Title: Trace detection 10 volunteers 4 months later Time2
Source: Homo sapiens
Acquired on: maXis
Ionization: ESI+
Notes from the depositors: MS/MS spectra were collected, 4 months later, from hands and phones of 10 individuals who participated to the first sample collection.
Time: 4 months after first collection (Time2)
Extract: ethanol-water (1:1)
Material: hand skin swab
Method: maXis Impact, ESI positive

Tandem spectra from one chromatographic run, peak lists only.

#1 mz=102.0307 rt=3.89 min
m/z (Th)	intensity %
79.0165	100
80.1036	4
81.0182	5
88.0212	89
88.0882	16
91.0302	13
97.0277	47
99.9329	4
100.0341	17

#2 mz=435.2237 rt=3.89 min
m/z (Th)	intensity %
123.0387	38
138.9821	42
299.2807	35
307.1910	35
319.1958	35
369.1905	36
377.1952	74
378.1970	38
415.2068	37
419.2354	55
419.2714	59
428.1743	38
433.2300	100
433.2609	50

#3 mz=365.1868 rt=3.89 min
m/z (Th)	intensity %
91.0625	80
133.0450	72
134.0708	68
167.0709	74
170.1074	78
171.0640	71
246.0772	67
269.1183	73
278.0722	94
325.0862	69
345.2255	69
346.1931	82
346.2284	84
363.1801	100

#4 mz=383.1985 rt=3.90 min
m/z (Th)	intensity %
162.1100	92
192.0724	69
235.1249	74
236.0933	80
267.1042	73
286.9905	80
292.0940	84
293.0710	71
295.2010	67
326.1061	78
332.1176	74
332.9705	78
381.1833	100
381.2250	77

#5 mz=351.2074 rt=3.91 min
m/z (Th)	intensity %
102.0933	49
111.0788	100
123.0521	41
141.0902	44
162.0646	40
169.1045	45
183.0974	43
232.0833	43
245.1469	62
252.1273	40
269.1839	47
273.1067	46
334.6545	44
349.1908	57

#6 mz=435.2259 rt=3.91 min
m/z (Th)	intensity %
124.0808	38
173.0613	40
188.0721	39
195.1465	42
203.1110	37
209.0823	40
221.1159	46
226.0799	40
271.1270	42
319.1535	59
332.1724	42
417.2641	41
433.2127	100
433.2562	76

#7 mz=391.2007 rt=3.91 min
m/z (Th)	intensity %
213.1162	20
217.1433	33
231.1231	19
233.0788	19
266.0811	23
276.1443	19
312.3423	26
343.0587	21
359.7417	21
373.2184	52
382.1984	19
389.1570	31
389.1915	28
391.2062	100

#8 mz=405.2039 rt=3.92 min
m/z (Th)	intensity %
143.0687	58
159.1069	57
217.1095	57
218.1076	56
243.1194	73
244.0990	66
245.1327	99
256.1472	63
312.1665	66
329.0819	58
364.2174	55
386.2165	100
387.2104	70
403.2261	70

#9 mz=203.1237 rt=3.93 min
m/z (Th)	intensity %
111.0827	16
112.0860	22
115.1151	17
120.9944	19
129.0948	18
139.0742	35
174.0604	18
179.0798	20
180.0746	16
185.1180	69
186.1242	17
191.1003	22
199.0219	15
203.1269	100

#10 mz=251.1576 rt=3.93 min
m/z (Th)	intensity %
145.0658	32
170.0480	30
185.1171	30
190.0480	32
190.1002	26
191.1058	31
204.9219	28
207.0987	29
210.2064	35
231.0870	38
233.1535	28
235.1345	27
241.1109	30
251.1602	100

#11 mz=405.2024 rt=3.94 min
m/z (Th)	intensity %
95.0850	36
127.0784	43
143.0688	35
193.1583	37
217.1271	38
227.1270	59
244.0806	39
245.1361	79
294.2141	38
337.1862	49
341.2036	37
385.0482	41
386.2267	50
387.2062	100

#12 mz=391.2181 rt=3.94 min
m/z (Th)	intensity %
111.0768	100
125.0969	45
129.0881	46
157.0830	45
183.1160	49
217.1420	74
218.1581	47
231.1227	97
245.1396	81
257.1518	49
355.2195	76
373.2254	79
374.2188	62
389.2388	47
